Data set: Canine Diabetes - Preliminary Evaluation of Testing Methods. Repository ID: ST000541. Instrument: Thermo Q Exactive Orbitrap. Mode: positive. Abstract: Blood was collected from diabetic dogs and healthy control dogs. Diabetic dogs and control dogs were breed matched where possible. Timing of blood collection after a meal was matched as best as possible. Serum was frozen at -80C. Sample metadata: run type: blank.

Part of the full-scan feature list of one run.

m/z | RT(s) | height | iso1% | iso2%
426.7619 | 995 | 7.8e4 | - | -
431.7486 | 995 | 7.6e4 | - | -
111.9856 | 995 | 9.3e4 | - | -
83.0400 | 995 | 7.1e4 | - | -
92.5031 | 995 | 3.0e5 | - | -
81.5204 | 995 | 2.1e5 | - | -
111.0541 | 995 | 1.4e5 | - | -
84.0575 | 995 | 8.7e4 | - | -
110.8962 | 995 | 7.4e4 | - | -
114.5182 | 996 | 9.5e4 | - | -
111.1424 | 996 | 8.7e4 | - | -
83.0801 | 996 | 7.3e4 | - | -
89.5066 | 996 | 4.6e5 | - | -
93.5029 | 996 | 9.9e4 | - | -
131.5729 | 996 | 7.7e4 | - | -
419.2562 | 996 | 6.8e4 | - | -
89.0081 | 997 | 3.4e5 | - | -
422.7576 | 997 | 8.9e4 | - | -
70.9910 | 997 | 2.1e5 | - | -
285.6446 | 997 | 1.8e5 | - | -
99.0135 | 997 | 7.8e4 | - | -
392.2865 | 997 | 3.5e5 | 17 | -
149.0228 | 997 | 1.8e5 | - | -
413.2645 | 997 | 1.4e5 | - | -
93.5030 | 997 | 7.2e4 | - | -
110.0231 | 997 | 2.1e5 | - | -
81.5204 | 997 | 2.0e5 | - | -
84.0575 | 997 | 1.2e5 | - | -
92.0062 | 997 | 1.1e5 | - | -
91.0083 | 997 | 3.3e5 | - | -
286.1466 | 998 | 7.8e4 | - | -
286.6428 | 998 | 7.2e4 | - | -
425.7654 | 998 | 1.3e5 | 58 | -
111.1425 | 998 | 7.6e4 | - | -
407.2500 | 998 | 6.9e4 | - | -
90.5265 | 999 | 1.7e5 | - | -
821.5851 | 999 | 1.1e5 | - | -
111.9861 | 999 | 1.1e5 | - | -
84.0575 | 999 | 1.0e5 | - | -
131.4935 | 999 | 7.9e4 | - | -
81.5203 | 999 | 2.0e5 | - | -
93.5030 | 999 | 9.7e4 | - | -
420.7549 | 999 | 5.0e5 | - | -
408.7458 | 999 | 2.5e5 | 25 | -
84.0575 | 999 | 1.0e5 | - | -
70.9909 | 1000 | 1.9e5 | - | -
820.5879 | 1000 | 2.4e5 | - | -
114.5180 | 1000 | 8.6e4 | - | -
746.5671 | 1001 | 8.2e4 | - | -
83.0805 | 1001 | 7.5e4 | - | -
81.5204 | 1001 | 2.0e5 | - | -
92.0063 | 1001 | 1.3e5 | - | -
112.0494 | 1001 | 1.1e5 | - | -
223.0632 | 1001 | 7.6e4 | - | -
111.0510 | 1001 | 3.0e5 | - | -
131.5735 | 1001 | 8.4e4 | - | -
108.0226 | 1001 | 7.7e4 | - | -
92.5031 | 1001 | 2.7e5 | - | -
633.1471 | 1001 | 1.0e5 | 51 | -
89.5065 | 1002 | 4.3e5 | - | -
358.3668 | 1002 | 3.2e5 | - | -
762.5870 | 1002 | 1.4e5 | - | -
91.0083 | 1002 | 3.4e5 | - | -
95.0604 | 1002 | 1.7e5 | - | -
381.3506 | 1002 | 1.0e5 | 23 | -
426.7618 | 1002 | 7.3e4 | - | -
92.5031 | 1002 | 2.6e5 | - | -
120.5272 | 1002 | 7.8e4 | - | -
359.3706 | 1002 | 7.2e4 | - | -
778.5348 | 1003 | 9.4e4 | - | -
121.0152 | 1003 | 6.8e4 | - | -
89.5065 | 1003 | 4.5e5 | - | -
110.0231 | 1003 | 2.1e5 | - | -
81.5204 | 1003 | 1.9e5 | - | -
434.2621 | 1003 | 8.3e4 | - | -
431.7493 | 1003 | 6.7e4 | - | -
153.0441 | 1003 | 7.3e4 | - | -
131.4936 | 1003 | 7.2e4 | - | -
154.9899 | 1003 | 6.7e4 | - | -
81.5204 | 1004 | 2.2e5 | - | -
98.9608 | 1004 | 7.6e4 | - | -
126.0773 | 1004 | 6.6e4 | - | -
422.2556 | 1004 | 1.5e5 | - | -
406.2492 | 1004 | 7.8e4 | - | -
84.0575 | 1005 | 1.5e5 | - | -
93.5030 | 1005 | 1.0e5 | - | -
143.0813 | 1005 | 3.0e5 | - | -
111.0507 | 1005 | 2.8e5 | - | -
112.0481 | 1005 | 1.2e5 | - | -
71.0604 | 1006 | 1.3e5 | - | -
92.5031 | 1006 | 3.0e5 | - | -
81.5203 | 1006 | 2.3e5 | - | -
84.0575 | 1006 | 1.4e5 | - | -
110.9887 | 1006 | 2.8e5 | - | -
93.5030 | 1006 | 8.2e4 | - | -
407.2492 | 1006 | 6.5e4 | - | -
145.9537 | 1006 | 1.2e5 | - | -
367.3351 | 1006 | 8.4e4 | - | -
111.1426 | 1006 | 6.6e4 | - | -
398.7612 | 1007 | 7.0e4 | - | -
